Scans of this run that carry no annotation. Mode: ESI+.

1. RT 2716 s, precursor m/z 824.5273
(121.1022,4)
(124.0813,4)
(146.9807,7)
(162.9554,5)
(184.0729,100)
(185.1338,4)
(191.9886,4)
(194.9228,4)
(207.9981,6)
(415.1483,5)
(417.9737,4)
(439.8468,5)
(464.8078,4)
(566.0385,4)
(641.5055,11)
(709.5609,11)
(717.0453,5)
(775.4955,4)

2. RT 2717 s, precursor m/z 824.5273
(184.1331,25)
(445.5150,11)
(486.1235,14)
(496.1859,12)
(499.3513,12)
(540.3939,12)
(541.1493,11)
(588.3248,15)
(639.6685,16)
(641.6088,24)
(709.7574,24)
(750.5352,16)
(763.9563,13)
(765.5914,67)
(766.4918,13)
(806.3580,20)
(806.9838,34)
(824.5375,100)

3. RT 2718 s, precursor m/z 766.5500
(120.9656,11)
(132.1382,32)
(133.0860,38)
(146.9813,10)
(151.1824,7)
(157.9035,7)
(164.0080,17)
(165.0909,9)
(184.0731,100)
(247.1504,8)
(247.2055,25)
(291.2329,25)
(339.2812,7)
(437.2045,15)
(463.2188,9)
(490.2518,8)
(690.3781,7)
(719.4238,7)

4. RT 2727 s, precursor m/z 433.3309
(85.0936,50)
(99.1162,19)
(127.0483,82)
(141.0582,83)
(149.0156,11)
(167.0260,4)
(274.0904,9)
(275.1250,100)
(286.9977,4)
(289.1215,88)
(293.1714,52)
(307.1891,43)
(320.9698,18)
(323.0384,10)
(349.3166,3)
(397.3291,3)
(415.2964,21)
(416.3695,6)

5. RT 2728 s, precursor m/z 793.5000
(337.2883,3)
(339.3849,3)
(357.3555,3)
(359.2438,6)
(429.2028,42)
(431.2282,13)
(435.1999,3)
(436.3380,4)
(437.2985,3)
(455.2402,52)
(457.2427,100)
(459.2604,31)
(463.2190,3)
(464.2152,3)
(465.3066,5)
(483.2901,24)
(485.3596,28)
(775.5660,26)

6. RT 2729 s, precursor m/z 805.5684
(95.0856,4)
(120.9659,37)
(184.0729,20)
(195.0023,6)
(265.0073,4)
(283.0185,100)
(325.2731,38)
(337.2727,13)
(347.2562,7)
(349.2728,13)
(361.2729,30)
(371.2545,7)
(383.2550,25)
(445.2325,22)
(457.2326,11)
(469.2318,19)
(481.2316,42)
(523.4717,27)

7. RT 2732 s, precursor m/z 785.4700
(184.0444,8)
(311.2969,2)
(429.1798,25)
(447.1781,91)
(448.0773,2)
(457.2281,35)
(475.2413,100)
(521.3131,4)
(549.2745,4)
(631.6157,3)
(711.5942,2)
(725.6418,3)
(726.5928,3)
(729.4791,6)
(767.5432,25)
(768.4548,3)

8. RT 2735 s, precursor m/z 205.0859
(111.0784,50)
(121.1021,89)
(149.1302,58)
(177.0895,73)
(177.1277,100)
(189.0429,57)

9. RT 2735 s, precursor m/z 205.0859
(123.1266,8)
(133.1056,2)
(135.1490,4)
(137.1586,4)
(145.1199,6)
(148.9937,100)
(163.9728,7)
(167.0775,4)
(176.1997,8)
(177.1975,16)
(188.2428,3)

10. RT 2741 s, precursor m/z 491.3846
(137.0685,3)
(235.2062,3)
(341.1357,4)
(349.3280,4)
(403.2490,7)
(415.4527,4)
(417.4496,5)
(431.3749,14)
(433.4184,14)
(435.3260,4)
(443.5319,2)
(447.5112,4)
(455.4157,13)
(456.5055,3)
(461.4161,4)
(473.4556,100)
(474.4823,17)
(483.1101,6)

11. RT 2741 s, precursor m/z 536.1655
(149.0447,50)
(167.0552,17)
(221.0841,10)
(223.0632,11)
(225.0423,4)
(239.0946,7)
(281.0508,54)
(299.0613,100)
(326.9647,4)
(341.0172,7)
(344.9760,21)
(355.0702,2)
(359.0281,16)
(415.0360,45)
(503.1070,3)

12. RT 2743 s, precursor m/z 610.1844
(149.0447,17)
(167.0552,6)
(221.0841,24)
(225.0425,2)
(239.0947,16)
(266.9987,3)
(281.0507,11)
(285.0092,26)
(299.0613,22)
(344.9758,5)
(355.0696,100)
(371.0464,3)
(373.0797,2)
(400.9841,10)
(415.0360,10)
(418.9950,8)
(489.0544,2)

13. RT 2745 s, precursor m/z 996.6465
(416.0338,9)
(492.5465,14)
(510.7734,17)
(662.8021,8)
(687.3202,8)
(816.7034,17)
(822.5144,12)
(834.7064,8)
(855.6431,7)
(877.4930,24)
(904.6527,19)
(907.8358,11)
(911.8376,32)
(937.1005,18)
(952.8274,12)
(975.1847,15)
(978.7416,100)
(979.6145,23)

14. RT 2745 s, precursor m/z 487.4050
(91.0541,1)
(171.0917,1)
(220.1119,3)
(222.1273,1)
(232.1117,1)
(245.1192,1)
(246.1272,2)
(319.1455,2)
(356.3886,1)
(375.2079,5)
(396.3494,1)
(431.2709,1)
(470.3774,11)
(471.3813,1)
(487.4045,100)

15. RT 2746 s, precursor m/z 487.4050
(356.3792,9)
(357.0375,3)
(362.4182,3)
(367.2921,3)
(370.3996,10)
(375.2640,12)
(383.3716,2)
(411.4065,4)
(427.4149,3)
(429.3545,3)
(431.2784,100)
(432.0400,6)
(451.3351,3)
(452.4493,3)
(468.4514,5)
(469.5222,27)
(470.3540,19)
(471.4038,6)

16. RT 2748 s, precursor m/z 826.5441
(446.3901,13)
(449.3477,16)
(461.4002,23)
(473.3206,45)
(485.3091,48)
(641.7291,34)
(643.4573,21)
(685.6130,12)
(739.6176,16)
(741.7239,41)
(752.6350,12)
(766.6456,26)
(767.6384,53)
(768.6278,13)
(808.6143,92)
(809.7242,28)
(814.9694,13)
(826.5530,100)

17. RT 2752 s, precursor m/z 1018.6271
(856.8065,100)
(857.7140,38)

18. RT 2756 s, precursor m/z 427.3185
(128.9772,7)
(143.0754,12)
(185.1436,9)
(189.0208,4)
(217.1300,23)
(269.2017,42)
(287.3546,11)
(297.2799,3)
(307.2917,100)
(315.2446,14)
(327.2466,2)
(353.3538,3)
(367.3134,3)
(371.3951,3)
(381.3427,2)
(391.4813,3)
(409.3551,18)
(410.3131,6)

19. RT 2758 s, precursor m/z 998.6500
(353.3731,11)
(492.5856,11)
(493.5441,12)
(511.5981,12)
(586.5442,15)
(617.3662,15)
(671.3334,13)
(681.8541,12)
(836.1385,26)
(836.8499,12)
(866.6525,12)
(879.5652,19)
(916.9578,18)
(940.1011,21)
(940.8872,32)
(952.2046,11)
(980.7545,100)
(981.6736,30)

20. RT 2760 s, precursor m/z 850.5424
(402.3616,14)
(473.3425,18)
(485.3279,17)
(521.4137,14)
(610.4139,19)
(626.5447,17)
(665.5150,18)
(727.6539,18)
(728.5673,38)
(730.7292,29)
(731.8668,15)
(751.9412,15)
(763.6466,64)
(791.7003,47)
(792.6550,85)
(806.8668,16)
(832.7780,100)
(833.6666,28)

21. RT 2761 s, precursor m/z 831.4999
(265.0282,3)
(282.9649,100)
(549.5510,37)
(571.5095,33)
(589.5184,5)
(813.5833,2)

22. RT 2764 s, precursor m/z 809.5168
(136.9400,24)
(146.9816,73)
(150.0519,12)
(184.0730,100)
(198.0441,16)
(218.1577,13)
(273.7205,13)
(289.9727,13)
(455.1882,23)
(457.9872,13)
(473.1982,28)
(483.2185,47)
(501.2311,33)
(583.1119,15)
(604.5394,22)
(626.5190,57)
(667.7356,16)
(735.4205,22)

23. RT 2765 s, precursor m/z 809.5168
(445.2378,35)
(447.2949,13)
(453.2039,23)
(455.2520,14)
(471.2444,25)
(473.2744,27)
(475.2812,16)
(481.3041,24)
(483.3614,26)
(499.3374,15)
(501.2759,36)
(626.6039,21)
(724.5729,20)
(735.4498,22)
(749.7252,11)
(750.6437,100)
(791.5797,68)
(792.5548,19)

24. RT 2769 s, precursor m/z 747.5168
(184.0768,82)
(185.0353,10)
(285.3217,11)
(311.2921,96)
(313.2800,13)
(548.5746,11)
(562.6716,26)
(575.7522,12)
(605.6857,10)
(606.6632,26)
(611.6836,14)
(617.6682,10)
(649.6072,15)
(687.7406,12)
(703.2694,12)
(711.5706,24)
(729.6273,100)
(730.5784,28)

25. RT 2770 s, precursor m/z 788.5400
(184.0243,52)
(185.0490,4)
(219.1500,2)
(220.2084,2)
(449.2818,3)
(477.2184,2)
(524.4760,3)
(603.6144,100)
(770.7268,15)
(771.6866,4)

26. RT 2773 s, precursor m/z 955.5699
(511.4686,12)
(613.3936,12)
(677.5148,69)
(694.1449,13)
(695.7023,12)
(839.7321,15)
(854.6461,19)
(859.1392,14)
(860.3749,12)
(870.6293,93)
(892.4749,47)
(893.8024,15)
(910.0555,21)
(910.9977,13)
(919.6654,21)
(920.5265,17)
(936.8756,26)
(937.8462,100)

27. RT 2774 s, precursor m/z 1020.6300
(856.8093,18)
(857.7092,80)
(858.7163,100)
(859.7487,16)

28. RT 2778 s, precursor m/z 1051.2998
(255.8787,12)
(472.1857,9)
(515.1253,10)
(533.4643,8)
(703.2410,11)
(888.6008,100)
(889.6052,42)
(931.1935,9)
(944.0825,9)
(971.5120,11)
(998.8054,9)
(1015.8370,11)
(1030.0332,11)

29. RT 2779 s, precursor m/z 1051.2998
(477.5585,6)
(490.4648,5)
(697.7493,7)
(705.5991,5)
(713.6122,5)
(730.3419,5)
(740.5181,7)
(741.7695,5)
(789.6804,8)
(808.6422,8)
(846.2059,5)
(888.7412,100)
(889.8085,82)
(973.9523,9)
(975.8776,8)
(1004.7950,5)
(1033.0063,16)
(1033.7991,13)

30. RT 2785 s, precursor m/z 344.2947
(197.1371,2)
(232.2687,6)
(242.2690,3)
(244.1802,3)
(246.3041,3)
(283.2080,4)
(284.3065,7)
(299.9832,2)
(301.1991,2)
(302.1749,3)
(308.3853,4)
(309.3356,7)
(325.7378,9)
(326.3899,31)
(327.2399,100)
(329.3354,13)

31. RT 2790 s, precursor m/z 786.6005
(184.0113,100)
(429.2540,2)
(447.1980,11)
(448.3471,7)
(450.1995,2)
(457.3080,4)
(458.3253,3)
(473.4055,3)
(474.3203,3)
(475.2697,11)
(476.2644,11)
(504.4463,2)
(522.4835,5)
(601.6934,6)
(768.6653,20)
(769.6464,3)

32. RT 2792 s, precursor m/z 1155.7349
(354.1517,18)
(697.7147,21)
(723.7223,51)
(785.9681,31)
(793.3777,18)
(799.4384,19)
(807.7157,26)
(815.8177,30)
(824.5986,37)
(891.4185,21)
(1013.8342,27)
(1033.8212,16)
(1035.6644,19)
(1041.9176,27)
(1097.9065,15)
(1112.7191,17)
(1126.8580,41)
(1137.9290,100)

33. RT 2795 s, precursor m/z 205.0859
(121.0989,100)
(129.8321,100)

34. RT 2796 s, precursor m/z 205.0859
(119.1256,3)
(137.0974,5)
(143.1755,4)
(145.1242,8)
(149.0647,100)
(159.1176,14)
(163.1932,13)
(163.9750,4)
(187.0995,9)
(197.9461,5)

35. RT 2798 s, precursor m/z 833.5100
(265.0154,3)
(282.9495,100)
(283.9588,39)
(284.9959,31)
(355.0585,7)
(356.0524,7)
(549.6218,10)
(550.6178,13)
(551.5422,39)
(571.6669,9)
(572.6345,12)
(573.5333,34)
(590.5718,2)
(591.6409,6)
(648.6212,4)
(759.5278,2)
(815.7148,10)
(816.6737,3)

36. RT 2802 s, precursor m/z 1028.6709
(461.0728,7)
(506.2808,11)
(524.9340,19)
(542.0293,12)
(542.7157,100)
(704.4855,28)
(705.4554,8)
(853.6553,15)
(866.7744,47)
(878.6871,8)
(883.2386,12)
(927.4457,9)
(941.7329,6)
(953.9030,8)
(968.9445,15)
(970.6587,16)
(1010.8364,28)
(1019.3237,10)

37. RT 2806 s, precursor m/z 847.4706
(299.0084,100)
(517.2893,21)
(519.2019,9)
(533.4137,7)
(535.2592,8)
(537.2994,6)
(549.6533,10)
(587.5534,16)
(591.3893,8)
(593.2811,12)
(605.6068,7)
(609.3651,10)
(611.4445,8)
(662.7322,14)
(703.5737,20)
(755.6324,10)
(829.5698,24)
(847.4689,36)

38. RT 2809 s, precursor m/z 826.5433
(480.4778,14)
(500.5075,17)
(589.3262,23)
(594.7174,17)
(641.6901,13)
(666.7271,13)
(739.6304,38)
(741.7074,31)
(766.6829,18)
(767.7744,28)
(768.8320,13)
(776.7928,11)
(791.5083,10)
(794.6768,14)
(808.6783,100)
(809.5326,15)
(810.4319,12)
(818.1287,21)

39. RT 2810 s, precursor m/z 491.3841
(335.3492,5)
(379.3649,4)
(403.1627,9)
(409.4777,5)
(415.4109,5)
(417.3564,5)
(431.5052,25)
(432.3746,4)
(433.4326,9)
(435.3841,8)
(445.5159,4)
(447.4206,4)
(449.2362,5)
(455.4693,7)
(473.4650,100)
(474.4429,20)
(475.3486,5)
(483.1461,19)

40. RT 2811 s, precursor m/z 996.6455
(487.2574,16)
(492.6844,40)
(668.2726,20)
(675.5546,26)
(684.5795,20)
(700.3774,18)
(799.6559,24)
(816.7461,45)
(853.6812,48)
(871.6528,16)
(895.6802,42)
(911.6490,100)
(929.5607,20)
(934.0115,18)
(936.9841,16)
(961.7848,23)
(978.7253,87)
(979.9437,52)

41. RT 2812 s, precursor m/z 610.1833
(149.0446,15)
(167.0551,5)
(221.0841,23)
(225.0424,3)
(239.0947,17)
(266.9981,3)
(281.0507,12)
(285.0092,27)
(299.0613,22)
(344.9762,5)
(355.0696,100)
(373.0797,2)
(400.9842,9)
(415.0361,10)
(418.9945,7)
(489.0561,2)

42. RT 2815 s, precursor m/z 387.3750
(386.2839,17)
(386.3974,2)
(387.1795,1)
(387.2029,1)
(387.2246,1)
(387.2854,8)
(387.3745,100)

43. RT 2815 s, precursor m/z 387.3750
(95.1127,9)
(105.1161,26)
(261.1735,16)
(267.2430,100)
(329.2437,11)
(331.1748,42)
(369.3509,63)
(370.2919,38)

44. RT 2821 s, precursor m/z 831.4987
(265.0465,2)
(282.9771,100)
(283.7776,2)
(471.3066,2)
(481.2420,3)
(549.5298,36)
(571.5377,37)
(589.6631,5)
(813.5796,4)

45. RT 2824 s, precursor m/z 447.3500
(83.0963,3)
(99.1106,15)
(132.1336,9)
(133.1361,7)
(141.1108,69)
(149.0291,10)
(167.0130,9)
(289.0815,65)
(293.2857,3)
(307.2236,100)
(307.9709,3)
(321.3127,3)
(389.4373,58)
(391.4067,3)
(411.4504,3)
(429.4037,25)
(430.3714,7)
(431.2047,27)

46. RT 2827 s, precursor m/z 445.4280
(132.1382,50)
(314.3413,17)
(387.3747,100)

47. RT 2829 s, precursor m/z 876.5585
(298.6833,27)
(301.0475,52)
(339.3690,21)
(549.4026,18)
(575.5372,17)
(576.6544,25)
(577.6896,18)
(605.7512,12)
(615.5475,35)
(634.6171,13)
(692.0151,14)
(756.5098,15)
(782.6368,15)
(791.5531,100)
(792.4365,13)
(818.6389,71)
(858.6865,79)
(859.7668,90)

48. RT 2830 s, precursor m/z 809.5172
(449.2657,25)
(470.3199,7)
(471.3356,9)
(473.3182,14)
(479.3076,34)
(483.3852,12)
(484.3850,7)
(485.3805,12)
(497.2417,100)
(527.0319,9)
(624.5991,13)
(626.7064,9)
(735.5479,6)
(749.7352,7)
(750.6417,90)
(751.6200,14)
(773.4177,6)
(791.6683,39)

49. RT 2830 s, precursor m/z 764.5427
(91.0540,4)
(117.0698,10)
(124.9995,6)
(144.0905,3)
(155.0098,3)
(157.9941,3)
(184.0730,100)
(185.0772,12)
(186.0776,12)
(246.0216,2)
(297.9804,2)
(321.1459,3)
(415.0795,3)
(508.1623,2)
(508.6884,2)
(575.9618,3)
(585.4424,3)
(713.4897,3)

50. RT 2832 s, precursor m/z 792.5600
(184.1200,15)
(435.2556,11)
(463.2488,11)
(481.0838,6)
(547.6969,5)
(605.6825,14)
(606.7583,17)
(607.5943,100)
(633.6253,14)
(651.6791,5)
(700.7117,8)
(733.5720,6)
(748.4899,5)
(756.7635,6)
(758.8215,11)
(774.5732,57)
(775.5022,7)
(792.5651,63)

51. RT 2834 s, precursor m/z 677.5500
(184.0732,100)
(185.0769,27)
(186.0776,12)

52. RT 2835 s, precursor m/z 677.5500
(184.0311,100)
(184.9872,30)
(186.0330,13)
(659.5872,16)

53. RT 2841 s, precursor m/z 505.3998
(118.1284,100)
(193.2067,3)
(251.7688,2)
(279.2698,3)
(283.1184,8)
(285.2919,3)
(333.3649,3)
(366.7970,2)
(385.3291,3)
(445.3929,5)
(447.5385,2)
(449.4472,3)
(459.4276,4)
(461.5586,2)
(469.4738,5)
(487.4615,60)
(488.4024,9)
(496.9997,9)

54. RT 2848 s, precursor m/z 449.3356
(109.1147,5)
(123.1404,8)
(167.1956,4)
(193.1942,5)
(290.2473,4)
(291.2954,7)
(307.3478,6)
(308.2897,18)
(309.2614,15)
(389.3970,8)
(391.4175,25)
(405.4905,5)
(407.4205,6)
(413.5065,13)
(430.5199,6)
(431.4812,100)
(432.4974,9)
(433.2675,8)

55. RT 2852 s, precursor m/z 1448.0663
(357.1662,23)
(575.4030,12)
(614.4954,24)
(774.7750,25)
(802.7126,30)
(857.2067,44)
(857.9031,100)
(877.9608,46)
(930.4963,22)
(995.6819,21)
(1091.8978,27)
(1107.2267,13)
(1187.7471,37)
(1246.5282,54)
(1272.7500,33)
(1339.7419,44)
(1414.0833,52)
(1431.3568,28)

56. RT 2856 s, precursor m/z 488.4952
(102.1277,100)
(149.0589,3)
(327.2542,5)
(387.3742,77)
(471.3761,3)

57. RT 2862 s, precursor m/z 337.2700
(81.0751,27)
(83.1179,14)
(95.0968,39)
(97.1352,19)
(109.1297,44)
(123.1221,19)
(135.0819,15)
(137.0518,18)
(147.1613,25)
(149.1280,21)
(161.1200,23)
(163.2106,22)
(165.1826,76)
(175.1903,21)
(179.1840,19)
(247.2984,14)
(263.2303,100)
(319.3300,59)

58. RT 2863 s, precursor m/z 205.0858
(91.8600,46)
(106.8926,64)
(116.0286,47)
(118.0138,48)
(120.8765,54)
(125.0650,43)
(135.1174,75)
(149.1310,100)
(163.0780,60)
(184.0732,55)
(187.1105,56)

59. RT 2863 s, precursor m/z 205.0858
(95.0948,8)
(109.1082,24)
(123.0557,8)
(141.1023,4)
(145.0356,7)
(149.0501,100)
(161.0837,4)
(163.0820,17)
(163.9459,5)
(170.1850,11)
(187.2018,32)

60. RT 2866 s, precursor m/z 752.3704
(184.0222,100)
(184.9585,8)
(390.2740,30)
(480.2521,11)
(482.5405,8)
(497.4888,16)
(654.6528,12)
(665.6257,10)
(676.6080,17)
(693.6201,40)
(694.6868,17)
(696.4814,8)
(717.5061,12)
(720.6226,7)
(733.8357,18)
(734.6818,34)
(735.5677,41)
(743.0221,7)

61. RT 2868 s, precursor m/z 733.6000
(184.0535,100)
(185.0101,16)
(185.8489,3)
(313.2658,3)
(455.4438,3)
(495.3713,3)
(547.6543,4)
(548.6364,15)
(592.6528,11)
(657.6436,5)
(659.8831,3)
(672.8198,3)
(674.0359,2)
(674.8096,3)
(675.7067,15)
(715.6254,28)
(716.7494,16)
(725.4294,2)

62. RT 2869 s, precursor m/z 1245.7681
(526.5376,26)
(556.4332,9)
(619.3844,19)
(720.9307,14)
(753.5530,26)
(780.8922,22)
(809.4824,21)
(811.5913,9)
(847.6389,18)
(931.5192,7)
(971.6910,26)
(1042.8813,100)
(1095.2103,32)
(1228.6102,58)

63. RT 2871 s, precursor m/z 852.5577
(287.0064,99)
(292.9402,25)
(311.3685,27)
(390.3034,23)
(466.1526,24)
(501.1845,26)
(610.8011,32)
(625.4541,25)
(691.8837,25)
(731.6665,37)
(737.7588,25)
(739.1945,51)
(747.7209,40)
(775.7614,25)
(808.4723,25)
(819.5082,62)
(834.4095,100)
(835.8485,85)

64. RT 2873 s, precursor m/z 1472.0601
(514.4626,13)
(515.5754,18)
(516.5446,2)
(638.5802,13)
(639.5823,27)
(640.6040,14)
(697.6711,82)
(698.5640,100)
(699.5482,53)
(880.6941,8)
(979.8040,2)
(1117.9572,10)
(1134.0709,3)
(1306.3743,3)
(1312.8425,3)
(1385.2809,4)
(1431.0625,3)
(1454.1174,3)

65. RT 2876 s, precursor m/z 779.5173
(269.2845,11)
(287.3577,10)
(339.3236,86)
(361.3119,51)
(441.3549,13)
(443.4178,5)
(475.3662,5)
(533.5267,5)
(607.5954,6)
(625.6012,19)
(687.6802,10)
(692.7068,5)
(697.7164,16)
(705.6614,27)
(721.7448,6)
(723.6703,10)
(761.6122,100)
(762.5692,6)

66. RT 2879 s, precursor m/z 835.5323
(343.3069,2)
(357.1955,4)
(358.1114,2)
(399.3206,3)
(475.2661,48)
(479.2443,53)
(479.9099,3)
(497.2553,100)
(498.6582,3)
(499.3952,3)
(553.3707,2)
(575.6182,6)
(636.5255,2)
(761.5369,4)
(776.7916,5)
(817.6855,28)
(818.7185,3)

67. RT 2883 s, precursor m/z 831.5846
(93.9187,4)
(98.1313,4)
(101.9919,3)
(133.0287,4)
(136.0431,4)
(184.0729,100)
(272.9874,4)
(283.0183,81)
(335.9797,4)
(362.9467,4)
(501.2788,4)
(514.7748,4)
(549.4881,18)
(685.8683,4)
(721.0273,4)

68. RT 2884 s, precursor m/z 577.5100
(121.0906,12)
(135.0592,13)
(148.9908,12)
(219.2732,15)
(237.1726,41)
(238.1573,27)
(239.2097,15)
(264.2144,13)
(265.2172,42)
(266.2205,39)
(320.3175,18)
(321.2795,18)
(322.2663,15)
(339.2820,70)
(340.2783,100)
(341.2939,50)
(502.5783,13)
(559.5192,27)

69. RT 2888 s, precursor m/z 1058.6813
(536.5000,5)
(554.6126,18)
(572.6033,100)
(633.7415,6)
(716.6888,6)
(734.5677,25)
(878.8280,4)
(892.9102,4)
(896.6517,51)
(897.5836,4)
(929.5869,3)
(985.1425,3)
(999.0295,6)
(1012.9559,3)
(1023.1270,4)
(1024.1713,3)
(1038.3937,6)
(1040.6825,12)

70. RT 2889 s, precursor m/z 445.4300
(132.1382,82)
(314.3412,27)
(387.3746,100)
(427.3572,9)

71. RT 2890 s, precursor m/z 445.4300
(132.0844,14)
(314.3234,17)
(387.4133,100)
(427.3690,9)
(429.0905,6)

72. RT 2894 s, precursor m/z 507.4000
(123.0795,3)
(225.0216,5)
(251.2294,3)
(271.2383,4)
(329.3621,13)
(405.4962,5)
(415.2647,3)
(419.4769,4)
(433.4220,4)
(447.5124,12)
(448.4408,4)
(449.4355,5)
(461.3989,7)
(465.3761,3)
(471.5476,14)
(489.4319,100)
(490.3723,17)
(498.8820,4)

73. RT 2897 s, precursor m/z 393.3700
(95.0856,54)
(97.1012,48)
(109.1012,79)
(111.1169,47)
(113.0596,22)
(123.1168,93)
(137.1324,100)
(141.0909,20)
(151.1480,57)
(165.1272,25)
(165.1636,39)
(179.1430,25)
(179.1792,31)
(183.1377,84)
(197.1534,20)
(249.2212,22)
(267.2321,21)
(375.3621,72)

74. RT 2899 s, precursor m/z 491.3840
(125.1344,3)
(235.1777,3)
(295.1843,3)
(351.2950,4)
(403.2351,7)
(415.4485,4)
(417.3602,5)
(431.3239,16)
(432.9067,7)
(433.5223,6)
(435.3919,6)
(445.4742,9)
(455.5503,14)
(456.3137,5)
(459.4196,3)
(473.4433,100)
(474.3655,9)
(482.7822,11)

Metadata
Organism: Homo sapiens
MS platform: LTQ Orbitrap Velos
Study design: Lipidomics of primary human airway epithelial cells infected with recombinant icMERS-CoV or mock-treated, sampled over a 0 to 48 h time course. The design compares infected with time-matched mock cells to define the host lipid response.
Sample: extract: MPLEx chloroform/methanol, lipid phase; treatment: icMERS-CoV infection; time: 0 h; material: primary human airway epithelial cells; method: lipidomics, positive mode, LC-MS/MS, LTQ Orbitrap Velos
Title: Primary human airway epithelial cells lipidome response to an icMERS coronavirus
